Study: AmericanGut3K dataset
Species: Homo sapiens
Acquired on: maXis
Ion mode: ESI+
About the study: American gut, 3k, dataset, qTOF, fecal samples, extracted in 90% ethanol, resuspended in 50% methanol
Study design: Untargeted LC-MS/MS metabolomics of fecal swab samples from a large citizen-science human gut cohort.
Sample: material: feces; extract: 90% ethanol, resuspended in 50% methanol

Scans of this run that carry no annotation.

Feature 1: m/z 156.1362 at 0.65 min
strong (>30%): 156.1379
medium (5-30%): 113.9421 100.0698 136.9303

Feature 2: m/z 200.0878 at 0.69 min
strong (>30%): 200.0885
medium (5-30%): 158.9639 176.9705 84.9595 174.9716 177.0150 135.9498 111.1189 145.9301 160.0351 180.9506 138.1177

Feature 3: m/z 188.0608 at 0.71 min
strong (>30%): 188.0602 128.9486
medium (5-30%): 130.9633 118.9461 163.9371 137.9875

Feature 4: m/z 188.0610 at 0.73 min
strong (>30%): 163.9388 128.9553 184.1141 132.1037 118.9421 181.9492 114.9541 188.0589 114.9710 177.0028 141.9905

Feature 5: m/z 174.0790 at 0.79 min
strong (>30%): 174.0781 132.0041
medium (5-30%): 107.0885 116.9768

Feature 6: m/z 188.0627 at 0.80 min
strong (>30%): 163.9413 181.9513 138.9601 145.9296 114.9691 177.9787 119.9502 128.9832 153.9543 135.9405 141.9631 128.9488 146.9564 173.9210 116.0047

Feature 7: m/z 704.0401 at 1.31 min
strong (>30%): 644.0104
medium (5-30%): 645.0138 646.0179 414.9510 359.2213 423.1729 511.4361 643.4447 450.7949 330.7782 371.0205 602.8221 284.9347 383.9030 228.9062 394.0707 555.8573 84.9113 647.0280 660.8040
weak (<5%): 652.9307 602.4777

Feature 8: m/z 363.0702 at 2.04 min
strong (>30%): 363.0676
medium (5-30%): 361.1319 341.8693 103.9794 142.9320 301.1294 339.2119 243.1241 340.2225 259.0021 265.1514 234.9150 288.9139

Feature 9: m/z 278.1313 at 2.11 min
strong (>30%): 259.1137
medium (5-30%): 278.1286 260.1151 260.0172 176.9655 209.0367 218.9399 199.0239 116.9882 84.9595 204.9331 231.8891 137.9633 165.0465 235.9748

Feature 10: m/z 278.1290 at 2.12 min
strong (>30%): 259.1147 278.1300
medium (5-30%): 135.0496 260.1175 199.9487 213.9182 175.8079 76.9273 254.9229 194.9226 230.8810

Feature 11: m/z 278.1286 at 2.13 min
strong (>30%): 259.1163
medium (5-30%): 278.1277 260.1133 231.0657 238.1092 204.0985 160.0963 181.1205 239.0296 203.0889 243.0393 265.8762 81.0683 170.9648 171.0293 230.8142 242.9265 235.0559
weak (<5%): 194.9490 213.9201 131.9630 213.1504

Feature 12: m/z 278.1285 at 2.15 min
strong (>30%): 259.1186 278.1253
medium (5-30%): 259.0822 217.0603 147.1165 120.9743 171.0337 169.9370 172.9586 160.0242 247.1134 261.1171 260.1229 201.0446 114.9547 140.1364 189.0225 230.9587 274.0870 158.9240 261.9554 165.0662

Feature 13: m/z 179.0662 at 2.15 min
strong (>30%): 179.0691 119.0494 120.0511
medium (5-30%): 155.9558 116.0731 122.0179 118.0049 154.9415 138.0894

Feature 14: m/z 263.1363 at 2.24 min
strong (>30%): 261.1318
medium (5-30%): 263.1352

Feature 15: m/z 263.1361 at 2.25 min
strong (>30%): 261.1308 263.1354

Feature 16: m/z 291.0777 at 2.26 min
strong (>30%): 289.0894 291.0811
medium (5-30%): 231.0785 265.0962 233.0973 221.0730
weak (<5%): 188.9922 247.0751 252.0434 203.0643 80.9506 205.0138 115.0045 193.0082 262.0499 284.0764 145.0195 251.0751 227.2056

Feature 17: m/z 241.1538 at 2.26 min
strong (>30%): 89.0595 134.0900 90.0625 133.0848
medium (5-30%): 239.1493 195.1276 91.0620 177.1106 152.0972 135.0892 151.0930 179.0361 224.1742 196.1245

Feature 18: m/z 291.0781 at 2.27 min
strong (>30%): 289.0883
medium (5-30%): 231.0818 232.0953 248.0403
weak (<5%): 123.0201 128.0585 177.0448 256.9450 265.0907 284.9700 187.0787 226.0321 253.0187 275.0020 179.0015 237.9057

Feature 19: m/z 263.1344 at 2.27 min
strong (>30%): 261.1310 263.1353
weak (<5%): 201.8478 229.9263 102.0207 203.0753 162.9829 177.1640 142.9825 165.0069 192.9092

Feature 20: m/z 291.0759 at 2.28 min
strong (>30%): 289.0902
medium (5-30%): 275.8445 113.9622 165.0260 95.0158 166.1040 221.0638 279.8904 137.0185 207.0550 189.0437
weak (<5%): 266.0946 222.9957 251.0603 184.9852

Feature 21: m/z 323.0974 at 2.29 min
strong (>30%): 321.1514 303.1403
medium (5-30%): 277.0996 304.1453
weak (<5%): 251.0807 321.2310 202.0866 233.0790 305.1597 303.2038 139.0575 158.8820 223.0599 296.1182 221.0535 255.9070 135.1152

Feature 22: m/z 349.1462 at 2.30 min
strong (>30%): 349.1481
medium (5-30%): 275.1118 260.1606 217.8639 233.0665 347.1154 261.0135 299.8489 305.1239 154.9418 264.0424 261.0702 187.0274 89.0621 223.0235 347.1629 132.9625 329.0126
weak (<5%): 232.9625 345.1006

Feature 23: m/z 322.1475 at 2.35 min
strong (>30%): 303.1414
medium (5-30%): 304.1449 272.9150 320.1499 136.9345 149.0096
weak (<5%): 276.1465 257.0011 181.0372 305.1384 319.1092 320.1039 274.9198 148.0110 303.0955 267.7760 279.9938 159.1156

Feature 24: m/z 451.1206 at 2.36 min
strong (>30%): 451.1225
medium (5-30%): 331.1698 449.1065
weak (<5%): 234.1021 352.1049 213.0466 369.0294 145.0833 247.0019 288.1438 113.0591 142.9396 240.0937 253.1396 195.0627 351.1538 188.9145 220.9927 407.3181 437.4898 279.0087 373.1597

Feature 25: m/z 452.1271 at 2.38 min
strong (>30%): 331.1733 452.1298 287.1458
medium (5-30%): 376.1143 275.1579 239.0865 282.9303 301.8941 307.0147 332.0247 347.1676 328.1429 312.1516 146.0215 371.1520 207.9494 436.7884 115.9619 261.0067 393.2654 140.0697 229.9938

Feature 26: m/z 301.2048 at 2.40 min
strong (>30%): 283.1743
medium (5-30%): 133.0856 89.0599 177.1121 284.1780
weak (<5%): 134.0887 285.1791 239.1491

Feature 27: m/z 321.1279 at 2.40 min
strong (>30%): 319.1367
weak (<5%): 303.1442

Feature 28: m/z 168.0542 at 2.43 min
strong (>30%): 168.0532
medium (5-30%): 139.0525 146.0398 126.0439 148.0556 84.9615 103.0413
weak (<5%): 114.0143 100.9951 111.0204 113.0398 151.0195 125.9914 127.0452 131.0000 135.0374 163.0317 162.0077 145.0144 117.0356

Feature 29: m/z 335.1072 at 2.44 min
strong (>30%): 333.1157
medium (5-30%): 335.1033 275.1082
weak (<5%): 295.9147 116.9845 293.0681 233.0730 181.9864 251.0773 209.0635 276.1110

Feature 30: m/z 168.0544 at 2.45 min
strong (>30%): 168.0540
medium (5-30%): 139.0458 155.0450 115.0124 119.0405 126.0379 148.0535 147.0396
weak (<5%): 151.0448 151.0975 163.0275 146.0397 126.0760 138.9894

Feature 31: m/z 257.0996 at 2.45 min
strong (>30%): 257.0992
medium (5-30%): 239.1501
weak (<5%): 133.0870

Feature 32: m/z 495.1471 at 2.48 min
strong (>30%): 495.1484
medium (5-30%): 375.1980
weak (<5%): 493.1232 493.1908 373.8394 341.1998 421.0888 233.0513 477.0426 480.1619 300.9172 254.1555 431.7128 439.0770 382.9930 176.8910 256.9970 288.1562 309.1345 359.0526 417.0750 272.9534

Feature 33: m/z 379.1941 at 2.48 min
strong (>30%): 379.1942
medium (5-30%): 361.1509 377.1999 276.9525 212.9604 356.1978 345.8935 336.1752 284.1783 354.1862 365.7152 362.1379
weak (<5%): 133.0864 303.1401 193.0524 248.8354 302.1672 324.1922 377.1425

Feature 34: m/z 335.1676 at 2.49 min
strong (>30%): 335.1660 303.1430
medium (5-30%): 259.0215 333.1127 249.0279 274.0221 259.0851 281.2335 256.9026 304.1303 333.0248

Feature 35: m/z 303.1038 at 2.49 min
strong (>30%): 303.1027
medium (5-30%): 284.1729 221.0166 147.8252 243.9757 257.0331 83.0865 222.0723 183.0914 262.9544 295.0518 177.1117

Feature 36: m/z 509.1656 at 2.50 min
strong (>30%): 509.1664
medium (5-30%): 429.1631 183.0509 144.9893 496.1996 430.8123 495.2432 433.1540 430.1764 133.0835 134.0905 177.1157 331.2191 350.1808 177.0200 398.9658 180.0916 217.1059 271.0334
weak (<5%): 389.1279 493.2324

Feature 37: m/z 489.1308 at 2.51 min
strong (>30%): 489.1276 393.2055 409.1707
medium (5-30%): 233.0731 487.1789 163.0263 407.1949 251.0866 408.1931 145.0135 245.2019 277.0964 347.1323 459.9199 225.1112 179.0361 215.0585 409.1006 207.0602 340.0400 366.1146 380.9662

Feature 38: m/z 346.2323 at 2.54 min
strong (>30%): 327.2006 89.0598 133.0856
medium (5-30%): 328.2045 177.1112 221.1369 134.0894 329.2052 344.2272
weak (<5%): 239.1471 183.0761 283.1743 90.0628 178.1156

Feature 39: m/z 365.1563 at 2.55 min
strong (>30%): 363.1628 365.1577
medium (5-30%): 305.1574

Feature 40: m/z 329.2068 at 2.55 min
strong (>30%): 133.0857 89.0599 327.2010 177.1124
medium (5-30%): 134.0892 221.1366 239.1491 90.0632 283.1746 178.1163
weak (<5%): 87.0444 329.2084 107.0720 135.0898

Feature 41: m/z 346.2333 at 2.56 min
strong (>30%): 327.2010 89.0599 133.0858 328.2042
medium (5-30%): 177.1121 134.0896 221.1369 344.2251
weak (<5%): 329.2041 283.1754 239.1491 183.0770 90.0629

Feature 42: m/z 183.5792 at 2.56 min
strong (>30%): 161.0654
medium (5-30%): 163.0274 139.0523 159.9686 145.0150 148.0601 118.9991 126.0490 141.9592 100.9889
weak (<5%): 162.0626 181.0382 165.0524 172.0569 160.0557 97.9706 104.9877 123.0819

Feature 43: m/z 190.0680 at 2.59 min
strong (>30%): 190.0692
medium (5-30%): 148.0578 161.0572 80.9996 139.0509 84.9644 117.0367 126.0418 146.0395 162.0718 98.9654 114.9710 167.9566 168.0491 138.0513 124.9896
weak (<5%): 77.0010

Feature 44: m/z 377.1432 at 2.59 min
strong (>30%): 377.1414
medium (5-30%): 319.1349
weak (<5%): 104.0405 135.1246 219.0025 142.8852 301.1259 320.1415 375.2017 311.0235 246.0413 157.0229 375.0690 119.0872 235.0898 261.1352 293.1263 361.1621 291.1166 358.1097 326.9806 350.8509

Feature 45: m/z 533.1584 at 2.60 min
strong (>30%): 437.2356
medium (5-30%): 438.2437 533.1599 453.2038 451.2142 233.0699
weak (<5%): 251.0715 439.2384 531.1707 131.0896 409.1676 452.2203 331.2126 416.2725 531.2909 442.1325 517.2156 321.1128 337.9381

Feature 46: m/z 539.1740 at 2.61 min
strong (>30%): 539.1749
medium (5-30%): 419.2271
weak (<5%): 437.2311 439.2347 537.1594 360.9757 402.2406 400.2545 537.2608 420.2245 522.0949 109.0030 420.1729 171.0725 517.9993 195.0581 459.2371 137.0966 408.0538 411.1138 420.5044 376.2059

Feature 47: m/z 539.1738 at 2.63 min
strong (>30%): 539.1749
medium (5-30%): 419.2288 133.0872 439.2499 447.1457
weak (<5%): 415.9445 397.1367 79.0966 536.1622 206.1056 328.6565 440.2601 213.0530 437.2315 309.0494 420.2271 505.0258 179.0399 326.1008 519.0534 204.1329 417.1680

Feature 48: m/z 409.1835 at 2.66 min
strong (>30%): 407.1890 409.1833
weak (<5%): 363.1644

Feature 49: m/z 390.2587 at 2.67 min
strong (>30%): 371.2276 133.0854 89.0595
medium (5-30%): 372.2305 177.1116 388.2531
weak (<5%): 221.1381 373.2310 205.0909 327.2004 134.0878 283.1750 178.1160 87.0440

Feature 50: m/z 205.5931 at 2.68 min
strong (>30%): 183.0786 161.0647 189.0424
medium (5-30%): 163.0305 139.0515 145.0166 148.0559 185.0744 181.0359
weak (<5%): 118.9997 139.0265 118.0054 126.0427 174.0673 100.9935 112.9647 162.0666 143.0025 152.0577 203.9239

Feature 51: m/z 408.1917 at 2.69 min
strong (>30%): 408.1920 349.1822
medium (5-30%): 350.1886

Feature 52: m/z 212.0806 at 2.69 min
strong (>30%): 212.0797 161.0643 183.0792
medium (5-30%): 147.0424 190.0682 205.0172 139.0517 146.0437
weak (<5%): 164.9350 183.0188 195.1340 125.9867 162.0655 182.9199 207.0341 151.0274 126.0460 159.0452 170.9867 160.9898 116.9631 168.0544

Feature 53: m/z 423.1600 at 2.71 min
strong (>30%): 421.1671 423.1595
medium (5-30%): 363.1633 321.1192
weak (<5%): 251.0820 364.1618 305.1568 365.1481 305.7987 203.0584 293.0698 319.0951 421.0938 321.0305 277.0436 221.0677 333.1056 161.0424 375.1592

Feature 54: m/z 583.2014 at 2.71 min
strong (>30%): 583.1977
medium (5-30%): 483.2624 463.2571 481.2694
weak (<5%): 239.0915 464.2600 313.0036 308.9995 335.1658 158.1020 327.1375 377.2075 444.1300 499.0220 581.1710 307.0952 393.4254 520.2129 349.1850 401.1442 516.5859 151.0331

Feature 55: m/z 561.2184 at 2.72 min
strong (>30%): 481.2609 293.0119
medium (5-30%): 294.0200 482.2624 241.0895 271.0303 151.1136 481.2059 295.0088 228.9899 283.1584 490.1620 505.2344 549.2836 291.1228
weak (<5%): 339.0492 530.6002 494.9866 179.0415 221.0258 249.1081 326.9930

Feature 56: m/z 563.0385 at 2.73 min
strong (>30%): 293.0131
medium (5-30%): 481.2647 294.0197 295.0103 271.0296
weak (<5%): 482.2684 156.0116 311.0237 308.9768

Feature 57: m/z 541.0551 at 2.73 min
strong (>30%): 271.0319 156.0109
medium (5-30%): 272.0348 273.0281
weak (<5%): 157.0138 108.0440 158.0084

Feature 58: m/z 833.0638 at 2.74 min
strong (>30%): 293.0137
medium (5-30%): 563.0389 294.0144 295.0101
weak (<5%): 564.0441 565.0343 311.0216 271.0324

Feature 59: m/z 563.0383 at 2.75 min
strong (>30%): 293.0130
medium (5-30%): 294.0159 295.0095 481.2637 271.0305 311.0226
weak (<5%): 156.0125 345.0033 482.2585

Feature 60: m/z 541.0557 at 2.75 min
strong (>30%): 271.0313 156.0115
medium (5-30%): 272.0342 273.0275
weak (<5%): 157.0150 158.0056
